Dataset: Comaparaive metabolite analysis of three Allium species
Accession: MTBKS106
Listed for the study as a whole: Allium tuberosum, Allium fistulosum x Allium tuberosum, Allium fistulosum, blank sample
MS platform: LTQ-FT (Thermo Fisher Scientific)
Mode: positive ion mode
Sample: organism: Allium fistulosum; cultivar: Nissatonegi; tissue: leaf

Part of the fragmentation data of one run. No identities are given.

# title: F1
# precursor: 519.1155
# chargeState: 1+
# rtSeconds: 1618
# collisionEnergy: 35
MZ | Relative intensity
:-: | :-:
219.0256 | 0.03
316.8820 | 0.04
318.0269 | 0.02
356.8843 | 0.10
357.9054 | 0.08
388.9576 | 0.03
445.9893 | 0.15
447.0129 | 0.21
485.9998 | 0.67
486.9887 | 1.00

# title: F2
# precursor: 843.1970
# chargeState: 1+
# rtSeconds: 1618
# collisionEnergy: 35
MZ | Relative intensity
:-: | :-:
287.1144 | 0.60
381.0535 | 0.06
463.0743 | 1.00
667.0792 | 0.04
825.0438 | 0.02

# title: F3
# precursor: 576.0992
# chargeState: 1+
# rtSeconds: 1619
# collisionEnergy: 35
MZ | Relative intensity
:-: | :-:
348.2150 | 0.04
445.9305 | 0.03
557.9075 | 1.00

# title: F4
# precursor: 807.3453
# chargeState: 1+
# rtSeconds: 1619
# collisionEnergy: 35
MZ | Relative intensity
:-: | :-:
467.3477 | 0.06
492.2003 | 0.24
613.2252 | 0.23
645.1312 | 1.00
719.4632 | 0.08
742.9485 | 0.07
761.3224 | 0.15
775.1776 | 0.47
788.3822 | 0.08
789.3447 | 0.08

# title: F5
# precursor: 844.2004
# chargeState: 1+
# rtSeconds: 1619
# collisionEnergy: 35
MZ | Relative intensity
:-: | :-:
287.0590 | 0.62
288.1269 | 0.10
381.0324 | 0.06
463.0513 | 1.00
463.9946 | 0.18
666.8813 | 0.03
667.5301 | 0.02

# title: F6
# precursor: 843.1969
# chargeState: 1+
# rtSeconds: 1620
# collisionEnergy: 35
MZ | Relative intensity
:-: | :-:
287.1292 | 0.60
381.0426 | 0.04
463.0315 | 1.00
666.9412 | 0.05

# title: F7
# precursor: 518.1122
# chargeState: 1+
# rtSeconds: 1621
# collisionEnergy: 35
MZ | Relative intensity
:-: | :-:
219.1752 | 0.03
317.0207 | 0.03
357.0335 | 0.11
389.0405 | 0.02
446.0640 | 0.22
485.9334 | 1.00

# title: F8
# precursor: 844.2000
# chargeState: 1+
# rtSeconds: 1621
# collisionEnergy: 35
MZ | Relative intensity
:-: | :-:
287.0215 | 0.49
288.0413 | 0.10
380.7190 | 0.06
463.0625 | 1.00
464.0288 | 0.13
667.0236 | 0.02
784.8118 | 0.03
826.2047 | 0.03

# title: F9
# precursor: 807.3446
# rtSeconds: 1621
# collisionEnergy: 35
MZ | Relative intensity
:-: | :-:
492.2197 | 0.20
524.1231 | 0.10
613.1739 | 0.30
645.0705 | 1.00
685.2441 | 0.16
686.1978 | 0.11
765.6736 | 0.10
775.1609 | 0.34
788.9213 | 0.23
789.5292 | 0.10

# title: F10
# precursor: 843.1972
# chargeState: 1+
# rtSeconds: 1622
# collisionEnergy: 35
MZ | Relative intensity
:-: | :-:
287.1027 | 0.56
380.9353 | 0.05
463.1470 | 1.00

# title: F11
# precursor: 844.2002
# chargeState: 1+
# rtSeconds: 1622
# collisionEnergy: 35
MZ | Relative intensity
:-: | :-:
287.0837 | 0.55
288.1064 | 0.13
381.0098 | 0.05
463.0492 | 1.00
464.1611 | 0.56
667.2374 | 0.04
668.1094 | 0.03
753.2098 | 0.04
768.4064 | 0.04
771.2961 | 0.03

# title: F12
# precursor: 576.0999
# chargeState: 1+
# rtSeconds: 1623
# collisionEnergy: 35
MZ | Relative intensity
:-: | :-:
348.0977 | 0.03
428.8604 | 0.03
446.0146 | 0.03
485.9030 | 0.04
487.0004 | 0.04
557.8946 | 1.00

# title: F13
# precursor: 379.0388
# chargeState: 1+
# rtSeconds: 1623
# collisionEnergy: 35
MZ | Relative intensity
:-: | :-:
310.0183 | 0.33
310.9816 | 1.00

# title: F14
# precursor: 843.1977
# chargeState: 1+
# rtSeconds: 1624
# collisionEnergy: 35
MZ | Relative intensity
:-: | :-:
287.0427 | 0.55
381.0484 | 0.03
463.0110 | 1.00
666.8874 | 0.03

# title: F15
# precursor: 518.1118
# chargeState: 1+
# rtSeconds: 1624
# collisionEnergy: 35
MZ | Relative intensity
:-: | :-:
219.1950 | 0.03
283.0777 | 0.02
317.0131 | 0.03
356.9235 | 0.12
388.8061 | 0.03
446.0860 | 0.22
486.0070 | 1.00

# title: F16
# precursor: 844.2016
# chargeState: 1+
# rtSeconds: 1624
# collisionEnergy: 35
MZ | Relative intensity
:-: | :-:
287.1746 | 0.47
288.1563 | 0.07
365.0280 | 0.03
380.9681 | 0.04
463.0441 | 1.00
464.0955 | 0.33
667.4704 | 0.06
825.6280 | 0.05
826.8764 | 0.03
835.0937 | 0.03

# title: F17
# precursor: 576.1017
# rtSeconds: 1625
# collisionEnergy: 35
MZ | Relative intensity
:-: | :-:
348.1144 | 0.04
428.9819 | 0.02
445.9518 | 0.02
485.9672 | 0.06
486.9256 | 0.10
557.9124 | 1.00

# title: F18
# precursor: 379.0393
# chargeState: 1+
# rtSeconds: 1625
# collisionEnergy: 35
MZ | Relative intensity
:-: | :-:
309.9903 | 0.32
310.9420 | 1.00

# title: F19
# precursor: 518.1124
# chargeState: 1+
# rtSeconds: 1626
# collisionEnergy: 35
MZ | Relative intensity
:-: | :-:
219.1333 | 0.03
283.0755 | 0.02
317.0253 | 0.04
357.0406 | 0.12
389.0278 | 0.03
446.0201 | 0.22
485.9625 | 1.00

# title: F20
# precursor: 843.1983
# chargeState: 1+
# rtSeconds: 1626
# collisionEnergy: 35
MZ | Relative intensity
:-: | :-:
287.1735 | 0.74
321.1336 | 0.03
381.1356 | 0.06
463.1528 | 1.00
589.1458 | 0.02
667.0798 | 0.05
691.0588 | 0.02
712.4298 | 0.03
817.8401 | 0.04
819.9222 | 0.02

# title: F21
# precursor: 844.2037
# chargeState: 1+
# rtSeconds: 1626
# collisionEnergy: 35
MZ | Relative intensity
:-: | :-:
287.1922 | 0.61
288.0515 | 0.19
380.8538 | 0.08
413.2055 | 0.05
463.0602 | 1.00
464.1233 | 0.65
545.0251 | 0.03
714.9120 | 0.03
738.3773 | 0.03
768.6122 | 0.03

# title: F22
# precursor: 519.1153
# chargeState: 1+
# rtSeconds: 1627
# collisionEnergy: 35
MZ | Relative intensity
:-: | :-:
219.1845 | 0.04
316.8902 | 0.05
356.9465 | 0.13
357.9882 | 0.08
388.8219 | 0.04
389.8650 | 0.02
446.0685 | 0.23
447.1105 | 0.19
486.0222 | 1.00
487.0259 | 0.97

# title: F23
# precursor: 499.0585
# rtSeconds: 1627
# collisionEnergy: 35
MZ | Relative intensity
:-: | :-:
145.0493 | 0.02
152.9451 | 0.05
163.0376 | 0.02
177.0209 | 0.02
194.9358 | 0.13
197.0963 | 0.04
215.0457 | 0.24
284.9817 | 0.14
408.9754 | 1.00

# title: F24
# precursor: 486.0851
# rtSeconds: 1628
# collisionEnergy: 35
MZ | Relative intensity
:-: | :-:
179.1049 | 0.11
202.0224 | 0.10
219.1092 | 1.00
283.0448 | 0.10
308.1145 | 0.07
316.9273 | 0.09
348.0720 | 0.24
356.8423 | 0.69
410.9478 | 0.14
413.1100 | 0.07

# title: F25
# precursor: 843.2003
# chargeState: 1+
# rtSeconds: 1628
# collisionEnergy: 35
MZ | Relative intensity
:-: | :-:
287.1682 | 0.58
381.0510 | 0.04
463.1172 | 1.00
667.0974 | 0.04
753.6292 | 0.04
811.1874 | 0.05
820.1835 | 0.07
823.1637 | 0.09
824.6224 | 0.04
826.4213 | 0.11

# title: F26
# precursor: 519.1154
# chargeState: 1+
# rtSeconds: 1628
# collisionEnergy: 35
MZ | Relative intensity
:-: | :-:
219.0559 | 0.03
316.9900 | 0.04
317.9903 | 0.03
356.9497 | 0.11
357.9710 | 0.10
388.9202 | 0.05
445.9719 | 0.19
447.0778 | 0.18
485.9731 | 0.86
486.9948 | 1.00

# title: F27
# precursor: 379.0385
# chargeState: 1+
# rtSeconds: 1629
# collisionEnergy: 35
MZ | Relative intensity
:-: | :-:
309.9847 | 0.37
310.9706 | 1.00

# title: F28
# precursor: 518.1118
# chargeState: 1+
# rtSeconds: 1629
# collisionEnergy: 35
MZ | Relative intensity
:-: | :-:
219.1273 | 0.04
316.9337 | 0.03
356.9060 | 0.13
388.9557 | 0.02
446.0924 | 0.22
485.9527 | 1.00

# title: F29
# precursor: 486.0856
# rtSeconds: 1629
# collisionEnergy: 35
MZ | Relative intensity
:-: | :-:
162.1151 | 0.05
179.1449 | 0.11
202.1317 | 0.12
219.0822 | 1.00
282.9881 | 0.12
308.1472 | 0.08
348.2029 | 0.27
356.8907 | 0.65
410.9138 | 0.13
413.0735 | 0.06

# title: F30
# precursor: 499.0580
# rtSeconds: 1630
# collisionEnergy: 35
MZ | Relative intensity
:-: | :-:
145.1165 | 0.03
153.0415 | 0.05
177.0475 | 0.04
195.0301 | 0.14
197.1577 | 0.03
214.9915 | 0.33
284.8874 | 0.22
368.7651 | 0.03
408.9855 | 1.00

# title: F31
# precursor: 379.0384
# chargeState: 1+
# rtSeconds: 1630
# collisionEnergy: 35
MZ | Relative intensity
:-: | :-:
310.0162 | 0.35
310.9797 | 1.00

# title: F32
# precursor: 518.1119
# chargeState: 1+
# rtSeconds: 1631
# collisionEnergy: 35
MZ | Relative intensity
:-: | :-:
219.1832 | 0.03
283.0797 | 0.02
317.0071 | 0.04
356.8785 | 0.12
388.8336 | 0.04
445.9543 | 0.23
485.9888 | 1.00

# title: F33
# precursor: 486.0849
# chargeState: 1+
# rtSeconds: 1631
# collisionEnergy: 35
MZ | Relative intensity
:-: | :-:
162.1226 | 0.04
179.1201 | 0.09
202.1370 | 0.11
219.1178 | 1.00
282.9742 | 0.10
308.1558 | 0.08
348.0848 | 0.26
356.8652 | 0.63
410.9561 | 0.12
413.1130 | 0.07

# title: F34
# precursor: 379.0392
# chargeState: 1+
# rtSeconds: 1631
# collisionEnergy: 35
MZ | Relative intensity
:-: | :-:
310.1253 | 0.40
311.0188 | 1.00

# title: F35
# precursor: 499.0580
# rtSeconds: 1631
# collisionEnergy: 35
MZ | Relative intensity
:-: | :-:
145.0654 | 0.02
153.0695 | 0.03
177.0378 | 0.03
195.0027 | 0.11
197.1721 | 0.03
215.0616 | 0.19
284.9345 | 0.24
408.9543 | 1.00

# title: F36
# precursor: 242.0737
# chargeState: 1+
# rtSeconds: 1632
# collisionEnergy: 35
MZ | Relative intensity
:-: | :-:
168.0315 | 0.06
181.0174 | 0.06
201.0994 | 0.10
204.1016 | 0.08
206.0231 | 0.09
212.1282 | 0.06
214.1503 | 0.09
221.0084 | 0.21
221.9738 | 1.00
224.1188 | 0.30

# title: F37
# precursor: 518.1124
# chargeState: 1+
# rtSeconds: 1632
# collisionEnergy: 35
MZ | Relative intensity
:-: | :-:
219.2425 | 0.03
283.0879 | 0.03
317.0062 | 0.04
356.8983 | 0.12
388.9861 | 0.03
446.1182 | 0.21
486.0218 | 1.00

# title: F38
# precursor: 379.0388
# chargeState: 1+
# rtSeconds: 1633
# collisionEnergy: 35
MZ | Relative intensity
:-: | :-:
310.0438 | 0.39
311.0030 | 1.00

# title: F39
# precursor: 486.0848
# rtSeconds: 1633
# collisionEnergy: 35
MZ | Relative intensity
:-: | :-:
162.1335 | 0.05
179.0935 | 0.09
202.1137 | 0.10
219.0961 | 1.00
283.0616 | 0.08
308.0727 | 0.07
348.1097 | 0.24
356.9027 | 0.66
410.9435 | 0.11
413.0766 | 0.06

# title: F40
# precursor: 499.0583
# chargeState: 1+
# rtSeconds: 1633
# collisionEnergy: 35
MZ | Relative intensity
:-: | :-:
153.1262 | 0.04
177.0376 | 0.04
195.0001 | 0.09
215.0101 | 0.17
284.9927 | 0.25
409.0476 | 1.00
452.9609 | 0.02

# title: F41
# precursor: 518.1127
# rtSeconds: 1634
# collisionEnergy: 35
MZ | Relative intensity
:-: | :-:
219.1325 | 0.02
317.0633 | 0.03
357.0340 | 0.10
389.0466 | 0.04
446.0441 | 0.19
485.9581 | 1.00
500.9682 | 0.03

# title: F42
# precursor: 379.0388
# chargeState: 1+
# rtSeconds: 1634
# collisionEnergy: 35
MZ | Relative intensity
:-: | :-:
310.0495 | 0.34
311.0081 | 1.00

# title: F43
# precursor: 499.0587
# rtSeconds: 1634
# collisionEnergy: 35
MZ | Relative intensity
:-: | :-:
153.1784 | 0.03
163.0679 | 0.02
195.0294 | 0.12
197.1924 | 0.03
215.0541 | 0.14
284.9668 | 0.25
409.0421 | 1.00
480.3528 | 0.03
482.9834 | 0.03

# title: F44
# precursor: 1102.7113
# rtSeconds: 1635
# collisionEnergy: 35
MZ | Relative intensity
:-: | :-:
485.2314 | 0.21
486.1931 | 0.26
608.3544 | 0.15
647.2692 | 0.23
648.3977 | 0.25
665.3030 | 1.00
666.2983 | 1.00
892.3700 | 0.15
1044.3889 | 0.27
1084.5166 | 0.52

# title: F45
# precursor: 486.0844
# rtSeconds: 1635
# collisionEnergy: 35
MZ | Relative intensity
:-: | :-:
179.0516 | 0.08
202.1069 | 0.08
219.0533 | 1.00
283.0363 | 0.08
308.0093 | 0.07
348.1505 | 0.23
356.9657 | 0.69
411.0148 | 0.15
413.0164 | 0.06
470.9364 | 0.04

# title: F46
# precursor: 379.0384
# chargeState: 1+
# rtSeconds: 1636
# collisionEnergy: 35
MZ | Relative intensity
:-: | :-:
309.9983 | 0.32
310.9678 | 1.00

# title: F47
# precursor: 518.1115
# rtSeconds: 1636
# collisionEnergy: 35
MZ | Relative intensity
:-: | :-:
219.0714 | 0.03
283.0837 | 0.03
316.9112 | 0.03
356.9581 | 0.12
389.0170 | 0.03
446.0787 | 0.22
485.9784 | 1.00
501.0256 | 0.03

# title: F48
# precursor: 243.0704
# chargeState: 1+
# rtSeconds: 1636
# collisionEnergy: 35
MZ | Relative intensity
:-: | :-:
131.1736 | 0.14
155.0597 | 0.23
183.0684 | 0.11
198.1167 | 0.11
202.0798 | 0.40
214.9707 | 0.13
222.1624 | 0.83
225.1431 | 1.00
231.0103 | 0.23
235.0364 | 0.28

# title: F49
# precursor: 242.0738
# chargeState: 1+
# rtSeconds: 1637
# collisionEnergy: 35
MZ | Relative intensity
:-: | :-:
200.9599 | 0.52
203.9644 | 0.21
205.9398 | 0.29
214.1532 | 0.20
221.9179 | 1.00
223.1570 | 0.14
224.0070 | 0.31
230.2408 | 0.15
231.0463 | 0.17
233.0755 | 0.15

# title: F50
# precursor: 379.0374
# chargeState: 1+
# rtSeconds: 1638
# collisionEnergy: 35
MZ | Relative intensity
:-: | :-:
309.9406 | 0.34
310.9733 | 1.00

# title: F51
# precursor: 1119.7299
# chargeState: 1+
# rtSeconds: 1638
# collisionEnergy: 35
MZ | Relative intensity
:-: | :-:
592.9530 | 0.46
594.0591 | 0.46
799.1883 | 0.23
923.6289 | 0.09
954.4335 | 0.19
987.5649 | 0.84
1072.3687 | 0.13
1073.5321 | 0.06
1074.6243 | 1.00

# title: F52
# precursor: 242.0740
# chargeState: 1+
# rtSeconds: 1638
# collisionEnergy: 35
MZ | Relative intensity
:-: | :-:
165.1296 | 0.18
172.0357 | 0.23
198.0161 | 0.17
201.0389 | 1.00
204.2533 | 0.16
206.1150 | 0.32
212.0925 | 0.16
220.8666 | 0.34
221.9019 | 0.16
234.9177 | 0.23

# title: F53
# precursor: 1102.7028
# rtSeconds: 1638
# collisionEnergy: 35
MZ | Relative intensity
:-: | :-:
485.3222 | 0.19
486.3164 | 0.20
608.3644 | 0.12
647.3080 | 0.25
648.3582 | 0.27
665.2609 | 0.92
666.2709 | 1.00
1043.9575 | 0.20
1044.5898 | 0.19
1084.5848 | 0.44

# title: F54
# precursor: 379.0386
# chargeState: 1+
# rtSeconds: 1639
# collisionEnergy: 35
MZ | Relative intensity
:-: | :-:
310.0053 | 0.33
311.0078 | 1.00

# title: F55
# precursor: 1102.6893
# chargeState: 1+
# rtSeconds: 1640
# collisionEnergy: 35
MZ | Relative intensity
:-: | :-:
485.2657 | 0.20
486.1456 | 0.20
647.2968 | 0.18
648.3600 | 0.27
665.2380 | 0.74
666.2922 | 1.00
892.4677 | 0.09
971.3878 | 0.11
1044.5250 | 0.19
1084.6470 | 0.52

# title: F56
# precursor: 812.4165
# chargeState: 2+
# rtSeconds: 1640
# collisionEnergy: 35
MZ | Relative intensity
:-: | :-:
666.9922 | 0.10
680.1791 | 0.16
680.8580 | 0.33
681.4931 | 0.14
723.5417 | 0.13
736.7532 | 0.37
737.4769 | 1.00
789.0209 | 0.25
1165.5238 | 0.10
1166.5972 | 0.14

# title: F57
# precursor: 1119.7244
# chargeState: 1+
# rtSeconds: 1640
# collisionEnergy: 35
MZ | Relative intensity
:-: | :-:
330.1991 | 0.31
690.9659 | 0.16
736.4455 | 0.54
868.0535 | 0.56
902.4871 | 0.27
937.2089 | 0.16
1057.2242 | 0.16
1101.5793 | 1.00

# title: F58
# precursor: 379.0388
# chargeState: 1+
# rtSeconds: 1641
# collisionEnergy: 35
MZ | Relative intensity
:-: | :-:
309.9897 | 0.32
310.9550 | 1.00

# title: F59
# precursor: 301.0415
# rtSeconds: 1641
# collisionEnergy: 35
MZ | Relative intensity
:-: | :-:
112.9839 | 0.09
137.0178 | 0.53
147.0002 | 0.21
163.0992 | 0.07
179.0446 | 0.29
211.0471 | 1.00
236.8197 | 0.38
259.8442 | 0.10
283.2343 | 0.06
285.2888 | 0.08

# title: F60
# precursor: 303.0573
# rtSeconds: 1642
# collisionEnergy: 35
MZ | Relative intensity
:-: | :-:
137.0582 | 0.29
147.0173 | 0.14
165.0693 | 0.28
187.1148 | 0.24
210.8765 | 0.52
212.7905 | 0.19
238.8379 | 0.31
245.0559 | 1.00
261.7768 | 0.18
285.1415 | 0.24
